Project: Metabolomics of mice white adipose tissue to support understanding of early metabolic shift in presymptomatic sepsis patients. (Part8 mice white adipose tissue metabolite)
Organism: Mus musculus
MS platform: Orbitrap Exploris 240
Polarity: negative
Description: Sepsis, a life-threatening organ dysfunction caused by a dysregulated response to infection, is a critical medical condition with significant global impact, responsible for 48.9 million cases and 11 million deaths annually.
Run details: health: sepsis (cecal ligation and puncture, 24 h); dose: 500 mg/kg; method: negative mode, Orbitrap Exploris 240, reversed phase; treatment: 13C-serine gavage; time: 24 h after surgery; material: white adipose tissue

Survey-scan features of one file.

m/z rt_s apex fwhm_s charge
262.859 868 3.3e4 13 -
134.875 868 3.1e4 16 -
446.103 869 5.1e4 17 -
306.908 869 4.0e4 11 -
502.157 869 4.0e4 11 -
261.889 869 3.3e4 9 -
204.897 869 2.9e4 7 -
330.827 869 2.9e4 7 -
101.981 870 4.7e4 5 -
419.240 870 3.3e4 10 -
505.158 870 3.2e4 5 -
624.754 870 4.3e4 13 -
257.920 870 4.1e4 5 -
238.858 870 3.1e4 8 -
557.871 870 2.8e4 5 -
538.827 871 4.5e4 7 -
235.827 871 3.3e4 15 -
414.851 871 3.1e4 11 -
86.947 871 2.9e4 7 -
191.843 871 2.9e4 9 -
102.934 872 7.3e4 12 -
168.836 872 4.0e4 55 -
306.924 872 3.6e4 9 -
340.203 872 3.3e4 9 -
186.114 872 3.3e4 11 -
236.920 872 2.8e4 49 -
357.922 872 4.3e4 37 -
594.838 873 3.4e4 17 -
561.865 873 2.9e4 7 -
159.887 873 3.8e4 25 -
624.707 873 3.6e4 10 -
216.870 873 3.1e4 16 -
223.902 874 1.2e5 24 -
462.877 874 5.8e4 7 -
365.884 874 4.0e4 24 -
256.921 874 2.9e4 9 -
224.909 875 4.5e4 13 -
141.936 875 3.2e4 14 -
327.906 875 2.9e4 6 -
319.890 875 4.3e4 22 -
131.944 875 4.1e4 20 -
285.853 875 3.8e4 24 -
284.878 875 3.5e4 10 -
230.905 875 3.5e4 5 -
256.867 875 3.3e4 8 -
202.929 875 3.0e4 4 -
312.836 876 5.3e4 7 -
236.920 876 3.4e4 9 -
117.000 877 3.7e4 22 -
778.709 877 3.1e4 7 -
289.895 877 3.0e4 4 -
89.941 877 3.9e4 21 -
474.781 877 3.6e4 38 -
178.961 877 3.5e4 11 -
219.951 878 1.1e5 21 -
102.934 879 8.8e4 11 -
288.936 879 4.3e4 38 -
165.894 879 3.6e4 11 -
195.855 879 3.5e4 22 -
748.724 879 3.0e4 12 -
355.849 879 3.3e4 11 -
451.808 879 3.0e4 6 -
114.949 880 3.6e4 11 -
223.901 881 1.1e5 3 -
550.799 881 4.2e4 11 -
164.896 881 4.0e4 24 -
204.974 881 4.0e4 16 -
591.763 881 3.6e4 7 -
611.717 881 3.0e4 8 -
175.962 881 6.3e4 22 -
147.935 881 4.1e4 6 -
162.934 881 4.0e4 10 -
186.888 882 4.1e4 10 -
214.880 882 2.8e4 7 -
219.951 883 1.0e5 3 -
193.839 883 4.2e4 44 -
318.798 885 3.2e4 22 -
518.831 887 3.4e4 13 -
100.953 887 3.3e4 12 -
557.813 887 3.2e4 7 -
606.788 887 3.0e4 7 -
130.984 887 3.2e4 6 -
466.796 887 3.0e4 20 -
464.803 888 4.0e4 9 -
553.876 888 3.1e4 10 -
130.939 888 2.8e4 22 -
147.935 889 3.2e4 6 -
556.720 889 3.5e4 16 -
538.825 889 3.1e4 6 -
367.877 890 3.8e4 5 -
437.814 890 3.3e4 7 -
462.878 891 6.3e4 16 -
790.694 891 3.5e4 5 -
324.908 891 3.3e4 13 -
550.799 891 3.2e4 9 -
230.905 891 3.0e4 9 -
186.934 892 3.5e4 26 -
363.882 892 3.3e4 7 -
142.929 892 3.2e4 5 -
344.864 892 3.1e4 4 -
641.777 893 3.3e4 6 -
493.855 893 2.8e4 3 -
355.849 893 3.4e4 6 -
398.887 894 2.8e4 7 -
744.047 895 2.9e4 3 -
259.872 896 5.5e4 5 -
86.947 896 4.2e4 12 -
312.837 896 3.9e4 7 -
199.851 896 3.7e4 17 -
397.138 896 3.4e4 3 -
202.929 896 3.0e4 5 -
